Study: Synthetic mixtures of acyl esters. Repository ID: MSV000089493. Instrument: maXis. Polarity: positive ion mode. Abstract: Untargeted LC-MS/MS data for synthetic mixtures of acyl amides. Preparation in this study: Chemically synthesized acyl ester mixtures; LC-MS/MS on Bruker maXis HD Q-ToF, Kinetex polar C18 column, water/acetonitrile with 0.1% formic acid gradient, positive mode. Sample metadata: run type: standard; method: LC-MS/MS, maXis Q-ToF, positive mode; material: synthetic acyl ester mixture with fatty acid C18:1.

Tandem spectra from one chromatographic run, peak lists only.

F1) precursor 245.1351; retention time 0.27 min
over 50%: 245.1358. 5 to 20%: 172.1110,243.1195,173.1173,229.1801. up to 5%: 187.0046,228.1732,159.0065,160.1091,171.9028.

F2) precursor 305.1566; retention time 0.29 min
over 50%: 152.9440,170.9543,188.9659,305.1581. 5 to 20%: 233.1543,212.2363,206.9753,165.0082,152.9852. up to 5%: 167.0823,151.0710,245.0654,175.1492.

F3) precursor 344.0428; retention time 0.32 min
over 50%: 224.0359,152.9437,170.9546,206.0252,188.0585,170.0488. 20 to 50%: 188.9648,188.0146,154.9409,206.0697,172.9516,226.0322,242.0482,269.1363,284.0393. 5 to 20%: 190.9625,152.0370,266.0708.

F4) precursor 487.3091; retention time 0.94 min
over 50%: 355.2627. 20 to 50%: 356.2675. 5 to 20%: 373.2745,213.1633,227.1766,215.1774,320.2411. up to 5%: 259.1644.

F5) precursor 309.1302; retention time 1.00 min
over 50%: 152.9445,170.9548,188.9652. 20 to 50%: 172.9515,154.9404. 5 to 20%: 190.9623,309.1322,307.1531,172.9929. up to 5%: 154.9916.

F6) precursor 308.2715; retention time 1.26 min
over 50%: 152.9454,188.9668. 20 to 50%: 170.9547,154.9399. 5 to 20%: 172.9522,154.9837,190.9638,206.9757,230.9606,248.9678.

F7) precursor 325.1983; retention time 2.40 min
over 50%: 152.0610,233.0367,251.0468,153.0689,325.1987,228.0937. 20 to 50%: 215.0253,229.0999. 5 to 20%: 168.0561,179.0840,234.0395,167.0833,216.0252,179.0589,187.0267,195.0797,223.0728,155.0615.

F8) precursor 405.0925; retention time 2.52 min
over 50%: 327.0779. 5 to 20%: 328.0798,153.0674,233.0392,152.0600,251.0508. up to 5%: 171.0767,229.1021.

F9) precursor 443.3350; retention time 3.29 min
over 50%: 443.3348. 5 to 20%: 287.1574,369.1210,347.1505. up to 5%: 305.1654,251.1247,269.1404,367.2479.

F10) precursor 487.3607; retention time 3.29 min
over 50%: 487.3600. 5 to 20%: 347.1550,305.1637,223.0931. up to 5%: 287.1538,269.1437,251.1287,485.3462.

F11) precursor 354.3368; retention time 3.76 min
over 50%: 309.2798. 5 to 20%: 354.3357,310.2834,340.2655. up to 5%: 237.1111,214.2216.

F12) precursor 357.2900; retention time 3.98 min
over 50%: 145.0826. 20 to 50%: 355.2803,340.2628. 5 to 20%: 161.1059. up to 5%: 214.2133,157.0177,146.0794,240.2348,155.0597,168.0869.
